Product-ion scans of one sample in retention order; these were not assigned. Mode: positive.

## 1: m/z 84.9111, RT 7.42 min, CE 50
84.9111 = 100.0
84.9326 = 0.6
85.0762 = 1.0

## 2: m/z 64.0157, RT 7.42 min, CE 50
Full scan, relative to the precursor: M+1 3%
45.1562 = 100.0

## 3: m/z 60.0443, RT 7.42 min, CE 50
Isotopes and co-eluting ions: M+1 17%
43.0178 = 34.8
60.0444 = 100.0

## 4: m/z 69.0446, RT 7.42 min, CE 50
45.7059 = 14.6
50.9239 = 16.3
69.0447 = 100.0

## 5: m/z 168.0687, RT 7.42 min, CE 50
43.2331 = 30.2
43.7198 = 29.4
44.1920 = 32.5
53.2543 = 31.0
62.7149 = 36.6
82.5639 = 36.8
103.3102 = 30.6
122.8142 = 36.2
135.3723 = 34.5
150.0546 = 64.3
168.0688 = 100.0

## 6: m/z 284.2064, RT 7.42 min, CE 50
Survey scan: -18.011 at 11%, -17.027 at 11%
58.3179 = 100.0
94.0479 = 73.8
97.9127 = 73.2
108.0555 = 86.2
109.2584 = 77.0
110.6497 = 85.2
133.2181 = 81.0

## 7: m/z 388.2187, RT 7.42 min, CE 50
59.6726 = 85.0
59.7913 = 80.7
65.8080 = 94.9
178.2429 = 82.3
192.0820 = 100.0
367.8696 = 81.9

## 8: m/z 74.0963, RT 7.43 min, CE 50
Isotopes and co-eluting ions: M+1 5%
46.0651 = 10.5
74.0964 = 100.0

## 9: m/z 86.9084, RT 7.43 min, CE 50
67.7625 = 1.7
86.9085 = 100.0

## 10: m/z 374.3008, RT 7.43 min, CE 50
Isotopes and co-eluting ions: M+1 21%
66.4374 = 87.6
163.9361 = 79.8
194.4101 = 87.5
199.1703 = 93.0
209.4466 = 92.8
250.8049 = 100.0

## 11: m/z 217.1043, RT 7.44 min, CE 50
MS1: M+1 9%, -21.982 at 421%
55.9326 = 63.3
77.9361 = 62.5
125.0199 = 72.9
143.1196 = 69.5
217.1044 = 100.0

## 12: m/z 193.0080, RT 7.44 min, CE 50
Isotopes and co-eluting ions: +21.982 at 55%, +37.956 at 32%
44.4193 = 100.0
47.3601 = 92.1
61.5756 = 89.1
71.2901 = 86.1
73.8283 = 90.9
99.4824 = 90.5
112.2555 = 88.8
132.0393 = 94.3
163.5333 = 87.2

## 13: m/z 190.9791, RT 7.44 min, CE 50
44.6097 = 86.6
51.1619 = 79.2
57.0193 = 75.9
57.1723 = 100.0
64.6187 = 96.7
94.4156 = 87.7
98.1004 = 91.1
171.5175 = 97.0

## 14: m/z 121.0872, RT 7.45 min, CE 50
48.6345 = 11.6
52.9010 = 8.3
72.6680 = 8.4
74.0785 = 100.0
112.4817 = 9.2
121.0876 = 29.8

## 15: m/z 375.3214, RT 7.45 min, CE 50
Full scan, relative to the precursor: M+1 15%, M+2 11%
53.9191 = 77.3
82.0363 = 81.7
116.9769 = 77.3
119.8462 = 100.0
135.0231 = 80.2

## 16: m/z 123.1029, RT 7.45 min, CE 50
76.0940 = 100.0
80.0495 = 64.0
96.0443 = 16.2

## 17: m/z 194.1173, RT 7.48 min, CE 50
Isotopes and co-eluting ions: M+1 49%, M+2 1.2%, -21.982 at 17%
58.0652 = 31.6
107.0495 = 29.8
135.0442 = 100.0
194.1181 = 53.0

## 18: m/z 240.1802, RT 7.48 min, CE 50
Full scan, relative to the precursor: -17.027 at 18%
71.2714 = 100.0

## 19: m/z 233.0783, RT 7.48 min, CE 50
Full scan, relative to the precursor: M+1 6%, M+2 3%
101.6932 = 84.3
115.6326 = 91.1
118.7901 = 87.2
122.8910 = 100.0
202.4350 = 84.5

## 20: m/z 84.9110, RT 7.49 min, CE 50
55.9270 = 0.8
84.9112 = 100.0

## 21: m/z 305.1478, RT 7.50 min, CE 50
58.0652 = 72.5
91.0542 = 100.0
92.0577 = 47.2
213.2414 = 34.2

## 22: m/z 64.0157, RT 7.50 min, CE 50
44.7714 = 100.0
49.2324 = 92.1
51.9099 = 92.2
58.8398 = 97.9

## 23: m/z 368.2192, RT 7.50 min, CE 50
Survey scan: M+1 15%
70.3116 = 84.0
109.9916 = 80.3
153.0301 = 100.0
161.3624 = 91.1
350.0337 = 90.9

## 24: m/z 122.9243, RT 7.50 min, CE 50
76.0941 = 100.0
80.0496 = 69.9
96.0445 = 19.6

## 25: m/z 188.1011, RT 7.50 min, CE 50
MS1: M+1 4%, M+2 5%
97.0747 = 77.8
101.0696 = 40.6
125.0697 = 41.6
129.0645 = 44.4
132.1254 = 27.3
142.0961 = 100.0
171.0750 = 40.6
186.1177 = 28.3

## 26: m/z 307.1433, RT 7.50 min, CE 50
50.8629 = 83.5
95.0268 = 100.0

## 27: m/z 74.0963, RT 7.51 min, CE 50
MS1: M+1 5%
46.0651 = 10.0
74.0964 = 100.0

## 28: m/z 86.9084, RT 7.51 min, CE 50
46.6271 = 3.3
50.1675 = 3.6
77.6754 = 3.3
80.4407 = 3.5
86.9086 = 100.0

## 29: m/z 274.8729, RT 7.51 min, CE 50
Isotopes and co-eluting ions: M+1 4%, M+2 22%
65.0687 = 25.0
91.3851 = 26.0
96.6531 = 28.6
99.1166 = 24.3
117.3307 = 24.1
122.9247 = 100.0
184.2410 = 32.6

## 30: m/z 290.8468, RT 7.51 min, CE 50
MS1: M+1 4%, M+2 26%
56.7439 = 6.4
62.5850 = 7.2
64.3898 = 5.9
64.8675 = 5.8
75.2131 = 6.5
100.3965 = 6.2
122.9243 = 100.0
124.4789 = 6.7
125.5073 = 6.6
178.7552 = 5.7
216.8656 = 6.7

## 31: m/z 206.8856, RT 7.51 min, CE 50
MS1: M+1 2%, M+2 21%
61.2500 = 25.7
65.4265 = 28.0
90.1320 = 27.3
92.0875 = 25.8
98.4704 = 27.8
122.9249 = 100.0
184.1101 = 27.6

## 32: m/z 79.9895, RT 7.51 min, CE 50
45.4092 = 96.9
69.3827 = 100.0

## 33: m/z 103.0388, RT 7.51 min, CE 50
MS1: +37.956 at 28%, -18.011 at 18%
42.6778 = 68.5
45.3765 = 62.2
56.3255 = 64.5
58.5641 = 71.9
67.0277 = 59.8
86.0963 = 65.0
87.1827 = 100.0

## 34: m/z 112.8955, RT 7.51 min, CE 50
44.0496 = 26.1
70.0651 = 100.0
96.0810 = 95.6
112.8960 = 16.8

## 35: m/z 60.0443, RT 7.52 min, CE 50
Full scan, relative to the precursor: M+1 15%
42.0338 = 2.1
43.0178 = 36.3
60.0444 = 100.0

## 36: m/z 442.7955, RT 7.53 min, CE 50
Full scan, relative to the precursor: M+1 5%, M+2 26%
122.9247 = 100.0
216.0239 = 43.7
242.1895 = 38.9
312.1212 = 54.8

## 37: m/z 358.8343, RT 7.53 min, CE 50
54.5220 = 81.8
85.5901 = 99.9
92.8186 = 87.0
128.2160 = 99.8
140.0495 = 100.0
151.4143 = 97.8
345.4507 = 97.2

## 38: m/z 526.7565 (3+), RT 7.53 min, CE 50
206.8860 = 100.0
231.3890 = 63.0
266.5773 = 57.9
475.1230 = 68.4
509.5464 = 59.2
539.5425 = 55.6
612.8918 = 66.7

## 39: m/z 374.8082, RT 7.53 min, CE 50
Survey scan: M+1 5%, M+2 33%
57.5673 = 34.2
58.4767 = 33.3
62.0207 = 34.5
122.9246 = 100.0

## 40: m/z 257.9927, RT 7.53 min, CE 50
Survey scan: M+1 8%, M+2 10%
52.4882 = 83.2
78.9264 = 100.0

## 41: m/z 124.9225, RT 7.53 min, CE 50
40.9613 = 100.0
50.3176 = 15.3
50.4299 = 14.2

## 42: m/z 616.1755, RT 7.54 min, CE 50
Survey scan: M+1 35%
220.1159 = 11.1
301.8969 = 10.6
369.8505 = 10.5
396.2248 = 10.4
483.1248 = 13.7
497.1420 = 51.7
498.1500 = 90.5
557.1624 = 80.3
616.1761 = 100.0

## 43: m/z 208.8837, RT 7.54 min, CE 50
46.9421 = 82.5
54.0257 = 73.9
58.9550 = 77.8
78.8714 = 80.0
93.0348 = 72.6
101.9631 = 100.0
116.9544 = 72.3
128.9336 = 92.9
132.0354 = 95.5
154.0047 = 79.0
155.8918 = 98.0
159.0939 = 86.1
164.8749 = 76.9
168.9443 = 90.5
171.1768 = 85.1
173.1357 = 80.5
176.0022 = 77.8
180.8352 = 84.8
182.9942 = 73.5
185.1664 = 91.2
199.1557 = 95.7
207.1338 = 82.9

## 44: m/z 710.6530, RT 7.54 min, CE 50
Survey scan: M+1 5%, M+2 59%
122.9247 = 100.0
145.8944 = 8.9
206.8859 = 57.0
290.8489 = 8.3
369.8696 = 11.2

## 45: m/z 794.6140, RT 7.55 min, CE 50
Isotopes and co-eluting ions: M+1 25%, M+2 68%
122.9243 = 100.0
143.8425 = 9.5
206.0406 = 7.3
206.8855 = 60.0
290.8473 = 27.9

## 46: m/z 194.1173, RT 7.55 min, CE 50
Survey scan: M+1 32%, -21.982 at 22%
58.0651 = 42.3
64.4958 = 13.9
73.8216 = 14.3
114.2931 = 14.1
135.0439 = 100.0
194.1180 = 51.6

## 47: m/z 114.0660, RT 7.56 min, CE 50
44.0494 = 100.0
72.0810 = 11.6
114.0660 = 90.4

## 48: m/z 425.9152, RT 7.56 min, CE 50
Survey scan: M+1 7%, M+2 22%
53.4615 = 72.5
257.9944 = 100.0

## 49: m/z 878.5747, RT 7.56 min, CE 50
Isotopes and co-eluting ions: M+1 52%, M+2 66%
96.8586 = 6.3
122.9246 = 100.0
206.8860 = 43.6
276.2860 = 5.7
290.8470 = 45.2
376.8031 = 6.7

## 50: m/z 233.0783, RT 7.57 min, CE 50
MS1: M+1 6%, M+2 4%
54.0409 = 100.0
64.5743 = 79.5
64.7483 = 84.6
78.1401 = 91.0
104.6864 = 81.7

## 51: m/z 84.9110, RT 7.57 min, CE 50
48.5538 = 7.1
84.9110 = 100.0

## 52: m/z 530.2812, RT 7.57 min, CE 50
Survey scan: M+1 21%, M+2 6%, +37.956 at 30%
110.0715 = 100.0
177.8642 = 26.2
180.1013 = 41.7
220.1096 = 28.6
502.2265 = 25.5

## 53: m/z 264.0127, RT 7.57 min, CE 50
53.4173 = 79.5
90.9927 = 97.3
94.7215 = 74.1
97.2527 = 79.6
158.9563 = 79.9
181.9701 = 74.1
205.4736 = 96.9
228.4250 = 100.0

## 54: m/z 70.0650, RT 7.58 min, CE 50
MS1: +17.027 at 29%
53.6841 = 13.5
70.0651 = 100.0

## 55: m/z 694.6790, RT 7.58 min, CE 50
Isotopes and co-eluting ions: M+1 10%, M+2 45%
82.8623 = 92.7
93.4966 = 100.0
117.7945 = 89.6
370.9727 = 92.4

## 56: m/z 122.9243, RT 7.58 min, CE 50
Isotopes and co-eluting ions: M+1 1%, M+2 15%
76.0942 = 88.6
80.0496 = 47.5
95.0493 = 25.7
122.9242 = 100.0

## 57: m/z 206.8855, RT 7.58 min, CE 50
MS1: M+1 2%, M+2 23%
122.9244 = 100.0

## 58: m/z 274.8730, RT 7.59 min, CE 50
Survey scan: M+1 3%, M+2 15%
56.0125 = 54.7
56.5203 = 58.1
62.9788 = 57.2
81.4975 = 50.1
82.8443 = 58.4
122.9244 = 100.0
155.3459 = 60.8

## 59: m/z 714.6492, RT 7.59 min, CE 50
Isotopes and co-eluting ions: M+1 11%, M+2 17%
122.9248 = 100.0
124.9226 = 43.6
146.1621 = 29.8
158.0782 = 35.6

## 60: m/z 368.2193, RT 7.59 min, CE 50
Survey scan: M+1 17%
55.3141 = 90.5
94.3675 = 92.4
101.8628 = 100.0
110.9017 = 98.5
124.5655 = 87.1
124.9268 = 93.6
357.6162 = 89.0

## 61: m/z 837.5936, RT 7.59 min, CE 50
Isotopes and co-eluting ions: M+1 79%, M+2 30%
120.3183 = 41.1
122.9244 = 100.0
280.5968 = 45.8
412.3981 = 42.6

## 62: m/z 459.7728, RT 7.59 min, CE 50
52.0488 = 34.5
69.9881 = 40.7
99.8586 = 34.3
122.9243 = 100.0
158.0032 = 31.3

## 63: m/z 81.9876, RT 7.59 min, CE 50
40.9613 = 100.0
41.9182 = 14.0
44.2885 = 12.4
65.3651 = 12.4

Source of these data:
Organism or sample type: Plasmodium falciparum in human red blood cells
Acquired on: Thermo Orbitrap Exploris 240
Dose: 41 µM
Material: red blood cells
Time: 8 h
Strain: PfD7-GFP
Health: infected
Run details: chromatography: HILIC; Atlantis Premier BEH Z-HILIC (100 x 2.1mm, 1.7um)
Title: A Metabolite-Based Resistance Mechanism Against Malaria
